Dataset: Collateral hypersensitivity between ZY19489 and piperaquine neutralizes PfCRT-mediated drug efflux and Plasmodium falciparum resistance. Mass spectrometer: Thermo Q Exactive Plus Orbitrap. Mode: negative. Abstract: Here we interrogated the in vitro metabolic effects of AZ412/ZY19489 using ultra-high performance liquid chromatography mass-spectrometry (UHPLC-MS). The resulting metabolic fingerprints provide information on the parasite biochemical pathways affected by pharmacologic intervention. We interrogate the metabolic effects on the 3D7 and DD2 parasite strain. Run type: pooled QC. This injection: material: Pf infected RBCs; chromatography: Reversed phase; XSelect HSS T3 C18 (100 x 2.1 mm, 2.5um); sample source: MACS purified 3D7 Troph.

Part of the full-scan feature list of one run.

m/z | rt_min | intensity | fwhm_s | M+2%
104.021 | 7.18 | 7.1e4 | 21 | -
418.834 | 7.18 | 5.8e4 | 41 | -
138.988 | 7.18 | 5.6e4 | 27 | -
105.017 | 7.19 | 1.4e5 | 22 | -
299.007 | 7.19 | 6.1e4 | 31 | -
281.125 | 7.20 | 9.6e4 | 4 | -
234.976 | 7.20 | 7.4e4 | 40 | -
204.943 | 7.20 | 6.6e4 | 25 | -
202.145 | 7.20 | 5.3e4 | 5 | -
164.957 | 7.22 | 7.8e4 | 4 | -
174.947 | 7.25 | 4.8e5 | 18 | -
178.973 | 7.25 | 4.1e5 | 6 | -
254.959 | 7.25 | 1.6e5 | 7 | -
153.016 | 7.25 | 6.6e4 | 7 | -
152.019 | 7.25 | 5.3e4 | 6 | -
160.936 | 7.26 | 4.9e5 | 26 | -
216.929 | 7.26 | 3.8e5 | 5 | -
159.939 | 7.26 | 1.3e5 | 37 | -
292.916 | 7.26 | 8.6e4 | 3 | -
161.936 | 7.26 | 5.7e4 | 33 | -
314.906 | 7.27 | 3.6e5 | 6 | -
330.871 | 7.27 | 7.3e4 | 6 | -
269.924 | 7.27 | 6.2e4 | 5 | -
194.941 | 7.28 | 7.3e4 | 8 | -
130.944 | 7.29 | 2.2e5 | 16 | -
139.981 | 7.29 | 2.0e5 | 4 | -
194.941 | 7.29 | 1.7e5 | 8 | -
197.895 | 7.29 | 1.1e5 | 12 | -
194.974 | 7.29 | 8.1e4 | 6 | -
194.918 | 7.31 | 8.1e4 | 4 | -
194.966 | 7.32 | 1.5e5 | 7 | -
220.943 | 7.32 | 1.4e5 | 14 | -
194.951 | 7.32 | 2.8e5 | 9 | -
158.926 | 7.32 | 1.3e5 | 4 | -
194.968 | 7.32 | 1.2e5 | 3 | -
292.888 | 7.32 | 6.5e4 | 4 | -
292.960 | 7.32 | 6.5e4 | 4 | -
512.824 | 7.32 | 6.1e4 | 7 | -
122.966 | 7.33 | 1.1e5 | 14 | -
293.928 | 7.33 | 1.0e5 | 8 | -
195.020 | 7.33 | 5.8e4 | 7 | -
194.951 | 7.34 | 2.4e5 | 8 | -
195.951 | 7.34 | 1.4e5 | 9 | -
194.975 | 7.34 | 1.1e5 | 6 | -
194.954 | 7.34 | 6.7e4 | 9 | -
158.926 | 7.35 | 1.7e5 | 4 | -
757.923 | 7.35 | 8.4e4 | 8 | -
397.891 | 7.35 | 6.9e4 | 12 | -
594.841 | 7.35 | 6.0e4 | 9 | -
398.887 | 7.36 | 2.7e5 | 11 | -
496.864 | 7.37 | 4.3e5 | 10 | -
160.936 | 7.37 | 4.2e5 | 5 | -
684.833 | 7.37 | 2.8e5 | 7 | -
156.991 | 7.37 | 1.8e5 | 9 | -
178.941 | 7.37 | 1.2e5 | 9 | -
159.966 | 7.37 | 8.3e4 | 11 | -
132.924 | 7.37 | 6.8e4 | 11 | -
257.080 | 7.37 | 6.6e4 | 11 | -
100.934 | 7.38 | 2.9e5 | 15 | -
145.087 | 7.38 | 2.8e5 | 6 | -
139.981 | 7.38 | 2.4e5 | 11 | -
117.929 | 7.38 | 1.2e5 | 13 | -
495.868 | 7.38 | 1.1e5 | 10 | -
132.947 | 7.38 | 7.7e4 | 12 | -
115.921 | 7.38 | 7.5e4 | 35 | -
706.815 | 7.38 | 7.3e4 | 8 | -
526.825 | 7.38 | 6.3e4 | 14 | -
324.123 | 7.38 | 5.4e4 | 11 | -
412.883 | 7.39 | 4.0e5 | 14 | -
130.944 | 7.39 | 2.8e5 | 9 | -
510.860 | 7.39 | 2.2e5 | 13 | -
96.963 | 7.39 | 1.5e5 | 4 | -
608.838 | 7.39 | 1.3e5 | 11 | -
624.803 | 7.39 | 7.7e4 | 11 | -
96.833 | 7.39 | 6.7e4 | 6 | -
96.972 | 7.39 | 6.7e4 | 8 | -
96.982 | 7.39 | 6.0e4 | 4 | -
231.135 | 7.40 | 8.7e4 | 5 | -
96.981 | 7.40 | 7.2e4 | 2 | -
193.036 | 7.42 | 1.7e5 | 11 | -
232.119 | 7.44 | 1.4e5 | 14 | -
204.124 | 7.44 | 1.1e5 | 13 | -
428.848 | 7.44 | 6.3e4 | 7 | -
216.929 | 7.45 | 3.6e5 | 9 | -
254.959 | 7.45 | 1.3e5 | 7 | -
217.003 | 7.46 | 2.8e5 | 6 | -
304.231 | 7.46 | 8.5e4 | 8 | -
454.978 | 7.47 | 1.8e5 | 4 | -
208.953 | 7.47 | 9.2e4 | 3 | -
110.976 | 7.47 | 9.1e4 | 4 | -
531.127 | 7.47 | 8.4e4 | 6 | -
569.083 | 7.47 | 6.4e4 | 5 | -
150.056 | 7.49 | 8.3e4 | 10 | -
119.035 | 7.50 | 1.3e5 | 3 | -
188.975 | 7.50 | 7.4e4 | 4 | -
172.135 | 7.50 | 6.1e4 | 7 | -
190.971 | 7.50 | 5.8e4 | 4 | -
152.019 | 7.51 | 4.9e5 | 9 | -
151.023 | 7.51 | 1.6e5 | 9 | -
109.009 | 7.51 | 1.3e5 | 8 | -
